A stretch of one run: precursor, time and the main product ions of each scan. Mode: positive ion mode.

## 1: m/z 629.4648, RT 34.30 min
mz: 317.270,351.278,373.409,392.838,500.833,502.897,513.122,519.661,559.550,560.735,571.381,599.252,600.236,611.625,612.236,614.759
norm. int.: 9999,277,6650,325,464,851,227,752,901,1098,280,1038,630,659,229,337

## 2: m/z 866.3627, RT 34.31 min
mz: 582.899,723.946,724.850,748.035,750.341,779.625,798.535,806.911,808.278,819.717,836.768,846.802,847.983
norm. int.: 6103,4899,533,371,383,227,205,246,274,247,549,9999,322

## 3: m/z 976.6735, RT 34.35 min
mz: 692.395,693.100,694.326,698.650,780.701,782.756,788.443,790.694,792.656,800.712,802.856,834.140,834.992,880.984,899.760,908.702,918.775,958.881,963.209
norm. int.: 708,9999,388,216,1312,5458,372,2074,3840,621,393,5073,3364,319,245,397,399,204,205

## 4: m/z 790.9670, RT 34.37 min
mz: 430.835,546.902,548.750,554.767,556.745,558.722,604.817,606.708,614.951,662.750,664.634,670.736,672.675,674.699,722.573,730.662,732.753,773.922,778.861
norm. int.: 249,519,414,230,307,430,293,526,219,1454,4550,324,4580,7045,9999,958,4946,207,579

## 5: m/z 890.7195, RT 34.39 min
mz: 724.699,764.927,798.034,817.487,826.915,830.840,832.221,832.917,851.260,855.382,859.383,870.948,871.797,881.580
norm. int.: 234,500,304,9999,390,280,1024,376,1734,247,518,1687,220,396

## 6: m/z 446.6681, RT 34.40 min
mz: 137.921,208.814,210.948,318.855,320.988,326.787,329.020,330.948,376.453,378.814,386.242,387.065,388.388,389.277,428.026,446.664
norm. int.: 9999,905,845,271,352,429,624,675,245,3010,726,746,1049,277,234,262

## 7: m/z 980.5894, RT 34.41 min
mz: 630.273,685.694,695.592,697.239,698.612,745.918,776.435,780.956,784.579,786.679,794.727,796.701,804.743,806.447,809.965,832.777,838.057,851.863,875.908,880.172,905.657,906.523,907.359,912.567,922.084,938.462,957.641,960.479
norm. int.: 798,1225,1398,1537,767,1064,1329,604,4858,9999,7563,5419,939,917,601,1214,1675,973,987,685,776,1164,736,1070,769,1450,1133,603

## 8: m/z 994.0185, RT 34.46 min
mz: 455.408,683.677,693.050,693.895,713.918,737.079,782.673,792.693,798.892,817.794,843.314,843.958,844.914,846.404,847.172,868.173,883.356,894.516,919.907,920.576,929.176,934.032,935.759,947.517,954.983,960.032,971.054,980.445
norm. int.: 326,324,5219,503,385,366,523,513,305,412,9999,4729,341,655,799,1295,313,346,1055,467,385,788,538,326,1451,361,729,581

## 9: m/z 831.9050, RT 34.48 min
mz: 337.322,637.206,637.855,638.507,659.595,667.369,673.867,685.913,705.752,713.783,715.547,731.281,731.910,740.706,755.710,760.924,763.973,771.752,773.831,787.684,789.705,792.142,802.905,805.795,812.194,813.069,816.655,817.334
norm. int.: 585,5239,1878,1225,1545,880,582,735,1553,707,2549,3493,4331,877,1649,988,1343,3029,9999,1355,652,841,4782,973,3669,1133,870,1312

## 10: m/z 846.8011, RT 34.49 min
mz: 536.354,557.771,566.878,617.952,622.463,652.001,653.109,662.713,709.359,718.844,720.874,728.669,730.837,746.081,747.189,747.832,767.739,773.464,778.926,779.566,786.954,788.880,803.907,816.709,817.477,826.315,827.000,827.689
norm. int.: 1207,852,853,698,538,9999,1057,539,630,611,1059,1047,1265,6191,692,989,1459,593,3413,705,635,738,675,4052,785,1087,1893,740

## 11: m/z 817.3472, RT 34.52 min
mz: 455.718,521.718,533.398,622.736,623.742,648.632,655.058,665.589,688.897,690.073,701.007,701.921,717.223,730.709,731.972,732.765,735.860,743.507,748.849,756.717,758.772,759.802,770.124,781.848,783.512,796.818,799.754,802.507
norm. int.: 4167,1293,1355,5829,2086,2148,3015,2099,1282,4397,1252,2817,2871,1857,2756,3073,1719,1528,9999,2325,1344,1546,2636,3383,2619,4353,3066,3723

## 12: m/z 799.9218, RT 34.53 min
mz: 516.533,517.198,519.477,520.490,521.476,522.541,567.509,657.686,658.322,682.711,684.671,732.598,741.816
norm. int.: 715,272,9823,1178,9999,1131,242,704,701,207,214,365,298

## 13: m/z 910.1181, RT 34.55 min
mz: 626.876,627.772,632.593,653.608,768.074,768.910,792.834,817.388,836.575,837.283,851.704,852.475,867.221,871.546,879.513,880.750,881.490
norm. int.: 9999,828,223,201,8715,500,206,668,1571,526,370,289,488,394,235,238,412

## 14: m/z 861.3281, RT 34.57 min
mz: 543.553,567.699,628.736,632.999,657.759,664.025,702.532,719.825,734.627,736.807,761.158,766.866,772.774,774.494,788.153,791.475,793.263,800.915,802.623,825.579,830.822,831.808,840.941,841.654,843.934,846.058,846.667,856.406
norm. int.: 811,511,347,603,412,395,517,644,691,392,458,956,576,930,1950,465,351,3632,551,582,566,3042,2457,9999,686,796,919,422

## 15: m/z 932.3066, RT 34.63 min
mz: 648.688,649.384,653.491,654.632,681.440,790.044,790.958,812.198,814.252,816.041,871.991,875.006,909.378,912.547,913.224
norm. int.: 9999,5859,1116,356,475,9726,2416,296,696,371,283,280,221,431,372

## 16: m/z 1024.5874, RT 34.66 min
mz: 648.948,747.432,778.692,780.777,782.668,788.653,790.295,791.705,792.774,796.244,830.518,896.255,910.954,915.212,923.305,924.139,925.023,956.597,964.311,966.255,967.082,980.363,982.403,985.986,994.019,994.791,995.435,1001.525
norm. int.: 375,394,827,4499,5087,543,6161,547,2541,368,301,870,964,324,548,970,515,9999,1099,2335,400,487,558,543,1882,1720,312,380

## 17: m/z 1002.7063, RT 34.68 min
mz: 375.338,626.873,636.446,719.760,720.716,746.892,769.005,798.691,808.658,814.971,855.366,856.692,884.660,886.091,888.124,901.773,902.861,903.537,923.739,929.584,934.466,942.714,943.873,944.812,954.222,958.270,972.214,987.945
norm. int.: 568,1074,680,3305,601,595,1437,724,9999,688,2258,1166,1488,965,1499,2242,2073,744,1119,1706,686,929,1961,1339,652,937,852,828

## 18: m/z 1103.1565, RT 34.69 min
mz: 767.924,780.725,812.076,870.995,953.231,954.093,966.457,976.608,984.686,986.991,992.985,993.609,1002.721,1029.371,1034.463,1045.028,1068.870
norm. int.: 301,240,9999,292,7568,765,515,470,217,375,216,1239,385,211,1793,226,229

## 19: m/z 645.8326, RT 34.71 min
mz: 333.315,334.383,389.330,390.455,545.589,627.714,645.833
norm. int.: 6005,287,9999,1183,331,804,817

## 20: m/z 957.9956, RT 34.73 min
mz: 448.963,582.610,649.863,675.791,711.966,715.720,723.729,755.186,782.879,784.722,815.645,829.607,839.646,841.690,844.123,858.622,881.992,884.857,885.772,900.003,902.438,912.023,918.434,919.142,922.377,935.428,939.753,943.535
norm. int.: 2541,3413,6508,2773,2597,3593,4851,2705,3332,9999,3271,6796,4321,5956,7465,4079,2968,5961,5351,4091,5112,3645,7035,6332,4025,4379,5908,7367

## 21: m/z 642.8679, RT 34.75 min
mz: 359.371,361.357,387.466,399.282,448.789,460.052,466.537,469.528,515.711,516.946,524.639,527.021,527.790,536.261,543.988,549.349,558.744,571.459,574.972,581.887,582.643,584.636,585.716,597.427,598.746,614.041,624.326,628.412
norm. int.: 1741,806,1942,965,973,979,610,684,960,725,1053,5659,606,958,616,1284,2142,904,9999,957,822,2392,796,1072,597,2156,1515,1454

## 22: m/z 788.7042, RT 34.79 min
mz: 430.706,435.093,436.518,488.933,494.723,546.789,552.730,554.656,556.846,590.912,602.810,604.726,612.768,614.716,660.559,662.692,668.770,670.689,672.735,720.645,728.610,730.620,749.452,752.411,769.022,770.817,776.960,778.222
norm. int.: 215,268,274,311,221,496,231,1274,1294,289,273,1119,253,355,386,5278,1548,5532,9511,9999,1313,4340,467,1589,239,254,235,450

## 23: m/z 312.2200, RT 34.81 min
mz: 92.944,94.938,97.017,101.934,106.994,109.139,116.069,122.931,143.990,171.978,181.052,214.272,245.026,254.089,254.916,268.244,275.232
norm. int.: 708,1030,1610,4397,808,926,5947,810,1361,960,1027,2907,859,1450,9999,1482,2472

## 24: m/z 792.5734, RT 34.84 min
mz: 384.802,430.927,548.798,550.585,556.690,558.692,560.912,606.745,608.653,616.925,664.706,666.626,672.602,674.698,676.727,724.628,732.626,734.652,753.576,754.476,756.169,764.040,772.801
norm. int.: 335,207,695,601,517,812,449,447,650,325,1416,5458,355,4936,5527,9999,1398,3371,256,474,419,237,548

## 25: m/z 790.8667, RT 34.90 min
mz: 430.900,546.625,548.780,556.675,558.723,604.611,606.658,662.644,664.757,670.651,672.137,672.794,674.670,722.575,730.723,731.809,732.746,752.472,754.402,755.381,778.705
norm. int.: 214,413,965,880,529,214,1340,934,4538,221,309,3474,6904,9999,1071,390,3112,211,411,236,386

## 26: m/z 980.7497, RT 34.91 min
mz: 604.664,745.702,746.391,776.832,782.787,784.716,786.758,792.757,794.703,796.662,802.689,804.754,806.691,838.237,839.056,852.106,866.703,880.222,880.848,906.156,906.853,912.563,919.541,922.598,935.985,944.318,957.903,961.216
norm. int.: 682,994,503,1282,476,5200,9999,986,9037,7421,609,654,667,672,716,988,1268,664,1183,521,432,503,1434,826,546,544,507,2176

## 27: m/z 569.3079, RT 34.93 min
mz: 208.857,216.989,218.972,329.041,372.939,384.870,401.336,432.908,440.862,442.778,450.164,450.891,452.862,500.883,509.451,511.116,551.639
norm. int.: 269,498,219,290,201,419,916,752,1139,3840,217,544,1771,9999,369,582,944

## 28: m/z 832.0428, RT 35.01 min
mz: 460.786,509.725,553.003,557.483,575.468,590.054,637.463,638.217,641.707,650.699,716.814,731.617,743.930,753.508,763.870,771.791,773.870,774.831,785.815,787.657,795.933,798.109,799.992,802.046,802.962,812.841,813.959,814.758
norm. int.: 811,727,776,731,1655,752,6586,1438,665,1183,738,9999,779,1572,1224,2705,5283,942,814,1256,1081,1230,1578,1670,1896,2193,737,1160

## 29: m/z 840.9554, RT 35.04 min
mz: 530.674,565.204,653.480,654.782,672.923,682.478,714.794,722.741,724.722,742.451,743.611,745.827,767.233,772.801,782.543,787.611,794.923,797.854,801.726,803.990,810.070,811.720,817.886,821.754,822.922,824.095,825.420,826.415
norm. int.: 967,1429,1077,2705,865,1188,1600,4709,3137,1774,1526,980,1356,3032,3249,1947,1020,964,9999,1007,1894,981,1634,1338,5341,916,1073,4184

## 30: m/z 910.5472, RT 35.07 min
mz: 605.640,626.562,627.171,627.822,628.660,631.534,653.576,654.971,659.774,681.811,767.774,768.482,782.725,784.718,794.679,817.375,818.008,830.926,835.579,836.749,837.482,851.324,852.548,881.229,883.916,890.035,892.420,895.884
norm. int.: 392,9999,9623,2475,348,469,555,351,366,1324,6074,9193,2500,3357,331,1265,1004,424,370,3039,1509,388,395,388,417,1244,845,472

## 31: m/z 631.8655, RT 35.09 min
mz: 248.253,299.225,300.340,301.374,304.331,313.249,317.233,318.258,319.344,373.315,374.412,375.403,398.015,506.600,513.669,515.509,516.603,560.602,561.587,562.622,571.216,573.441,574.232,595.796,599.117,601.268,613.869
norm. int.: 266,701,981,918,608,398,3486,5600,4248,4707,9999,7060,232,234,301,255,406,873,4509,446,436,308,458,225,270,265,404

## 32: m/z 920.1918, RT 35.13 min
mz: 629.747,801.059,826.818,846.342,847.005,861.822,862.743,864.658,880.851,900.354,901.177
norm. int.: 249,301,251,1603,9999,366,331,331,904,1121,581

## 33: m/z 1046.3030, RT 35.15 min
mz: 520.722,576.803,623.034,671.044,671.998,767.712,782.654,784.791,797.014,812.112,813.859,852.769,883.499,929.724,931.843,936.010,946.700,972.911,978.680,981.029,987.766,1007.621,1016.090,1017.165,1017.936,1027.168,1028.456,1031.602
norm. int.: 717,918,1030,2519,2107,675,682,1387,1571,2685,856,1623,667,1225,875,1778,3149,675,4201,1496,9999,971,7128,3945,1444,1459,2336,691

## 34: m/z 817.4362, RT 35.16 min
mz: 357.434,465.242,535.587,600.689,622.854,627.787,629.859,631.784,649.742,664.875,687.999,691.338,701.391,716.794,730.860,732.259,741.787,748.676,757.941,764.415,773.116,781.708,786.180,787.965,797.892,800.262,803.190,805.111
norm. int.: 2486,1436,1512,1762,2960,1314,2615,2090,2909,1828,2704,2362,8084,6864,2280,2854,4484,8040,2059,3255,2697,1159,5489,1759,6175,3754,9999,2446

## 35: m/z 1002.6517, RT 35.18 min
mz: 579.708,675.989,690.877,719.783,720.838,768.192,792.546,798.669,808.950,813.943,815.060,818.705,826.706,828.288,851.843,855.532,874.338,875.328,879.052,886.393,889.522,902.688,903.407,932.712,944.436,957.885,958.737,972.920
norm. int.: 1380,1855,1044,4455,4470,4389,1322,1094,9999,1454,1225,1806,1163,1970,1023,2378,3401,1003,1411,1157,1006,7890,7328,1439,2700,1660,2428,2261

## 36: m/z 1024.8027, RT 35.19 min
mz: 623.759,649.234,778.694,780.560,782.716,786.838,788.544,790.012,790.700,792.733,828.741,846.651,879.874,884.686,908.799,914.788,925.203,936.938,938.962,952.802,956.481,964.658,966.586,977.177,982.654,994.422,1007.110,1009.614
norm. int.: 372,1026,931,5942,5248,373,648,975,3418,3247,761,281,424,346,310,292,268,349,369,248,9999,309,337,305,480,829,317,1124

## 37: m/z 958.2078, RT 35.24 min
mz: 471.788,582.992,649.979,664.687,676.055,764.639,770.283,780.710,782.748,784.638,795.010,840.611,841.998,843.850,859.033,884.938,885.657,899.614,900.281,903.090,912.146,919.604,927.866,929.138,929.838,938.809,939.773,943.098
norm. int.: 487,480,671,580,471,1330,474,4099,9169,9999,947,1070,960,839,3403,5517,1084,1455,1048,2201,641,1261,751,521,482,2142,781,3396

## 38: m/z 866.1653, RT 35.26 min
mz: 532.305,582.929,583.675,626.680,632.600,723.934,724.908,807.769,819.776,827.022,835.164,846.839,848.022,855.019
norm. int.: 231,4362,530,204,281,4030,713,330,243,203,211,9999,367,215

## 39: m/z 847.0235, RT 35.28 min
mz: 563.679,591.355,614.015,615.741,652.169,652.771,661.041,663.028,665.849,680.414,682.937,697.178,705.742,718.901,728.715,730.254,741.607,778.540,786.647,787.760,788.935,789.597,801.023,802.988,817.419,818.105,827.634,832.764
norm. int.: 1835,6113,2092,1842,4514,4284,1468,2844,2534,1715,2676,1916,2685,5678,3335,2071,1548,9955,9999,6952,7133,3510,2705,6874,6288,1431,1507,2663

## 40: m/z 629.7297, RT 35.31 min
mz: 299.287,303.355,317.329,373.352,559.621,571.598,611.696
norm. int.: 890,377,5639,9999,2636,408,294

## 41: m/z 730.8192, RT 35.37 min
mz: 496.780,498.753,546.838,557.129,602.693,604.747,612.724,614.715,637.500,662.697,670.552,672.715,710.634,720.247
norm. int.: 856,1312,276,239,574,7499,2217,9750,456,9999,398,1382,237,200

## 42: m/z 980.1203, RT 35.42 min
mz: 534.584,685.891,695.627,697.539,746.738,784.562,786.500,794.864,796.677,799.961,832.227,838.215,851.640,866.105,866.754,880.092,905.907,906.614,910.730,922.068,934.116,940.698,946.325,960.149,960.771,961.958,963.134,968.018
norm. int.: 2802,4074,8266,8271,3005,3984,4370,3274,9999,3493,5141,2590,2446,3715,3581,4499,3340,2084,3801,5043,2228,3820,5424,7836,5912,2394,2273,4785

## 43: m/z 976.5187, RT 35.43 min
mz: 551.922,681.695,682.805,692.624,693.404,697.672,698.656,732.895,780.711,782.726,788.661,790.192,790.802,792.703,800.665,802.712,815.072,834.091,834.886,882.455,908.414,915.978,917.249,933.902,937.946,940.134,959.422,964.410
norm. int.: 354,710,234,9823,9901,408,259,253,1968,7719,437,500,3464,6000,1108,1149,332,9999,2114,232,391,576,542,256,251,239,330,437

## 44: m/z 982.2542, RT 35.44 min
mz: 535.599,542.450,672.467,686.001,687.641,697.521,698.773,721.336,778.673,786.601,788.808,794.720,796.688,798.553,799.779,819.814,820.857,824.192,840.320,847.173,886.944,908.228,922.312,924.077,929.820,952.065,953.132,967.554
norm. int.: 1099,1199,1043,1847,8861,9999,6235,2206,2313,4216,6078,1354,6513,6147,1142,2308,2649,1069,1315,1297,1587,2304,1913,2192,1496,2727,2241,2065

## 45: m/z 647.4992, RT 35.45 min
mz: 209.250,306.381,373.407,391.463,394.356,403.298,463.652,471.909,478.340,479.790,515.730,517.835,520.243,521.455,524.743,529.283,530.478,531.244,533.607,547.658,558.992,559.730,587.688,589.734,601.760,629.592,630.615
norm. int.: 235,455,453,9389,636,300,283,246,797,275,264,331,283,286,302,446,266,624,411,657,1311,3257,740,513,294,9999,4458

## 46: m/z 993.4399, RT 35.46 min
mz: 357.373,681.368,683.275,692.747,693.416,701.609,737.598,809.426,843.115,844.105,847.153,869.252,874.973,888.622,904.399,919.726,924.045,934.885,936.021,937.221,946.389,949.455,950.370,951.464,959.164,960.938,973.783,978.290
norm. int.: 506,665,459,1350,839,845,289,306,9999,735,842,321,295,475,784,606,416,312,716,570,474,644,326,592,668,778,7719,1086

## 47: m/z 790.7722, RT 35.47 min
mz: 546.715,548.802,554.614,556.820,558.770,604.701,606.744,616.723,662.743,664.698,672.752,674.686,722.751,730.673,732.104,732.735,761.184,770.923
norm. int.: 397,219,241,714,453,692,887,255,998,4763,2986,6044,9999,1099,497,2624,308,388

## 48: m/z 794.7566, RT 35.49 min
mz: 432.892,442.900,490.835,492.891,548.777,550.885,552.693,558.844,560.753,562.701,608.824,610.840,618.713,666.748,668.827,674.793,676.748,678.649,700.546,726.696,734.834,736.711,765.451,780.208
norm. int.: 422,228,376,220,266,517,355,553,587,489,576,478,286,2500,4641,922,4865,6127,374,9999,1706,3576,317,4609

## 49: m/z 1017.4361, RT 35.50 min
mz: 739.783,779.664,808.922,823.427,824.372,873.335,902.687,903.519,911.759,917.633,918.462,923.540,924.938,932.752,938.411,939.166,943.573,944.678,958.564,959.437,962.270,978.056,987.861,998.041,998.969,999.956,1001.992,1005.375
norm. int.: 265,291,1684,9999,373,849,983,539,319,8861,430,353,279,310,459,400,332,277,354,330,348,372,842,574,266,662,342,340

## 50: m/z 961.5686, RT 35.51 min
mz: 347.078,405.470,519.548,520.521,521.570,681.580,682.586,683.587,798.043,798.838,799.819,905.911,917.749,921.975,923.232,932.144,932.943,941.671,944.308,946.477,952.458
norm. int.: 238,379,1285,1218,752,9999,9823,7895,339,481,1058,340,313,292,264,1608,215,428,271,253,229

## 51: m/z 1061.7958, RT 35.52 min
mz: 867.480,932.241,961.387,962.169,1002.592,1003.442,1022.393,1032.898,1041.912,1042.773,1044.223
norm. int.: 9999,242,3652,4248,278,312,924,327,718,342,612

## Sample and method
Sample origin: Actaea racemosa
Instrument: LTQ XL
Sample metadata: material: seed extract
Data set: Analysis of botanicals and botanical supplements by LC-MS/MS-based molecular networking: approaches for annotating plant metabolites and authentication
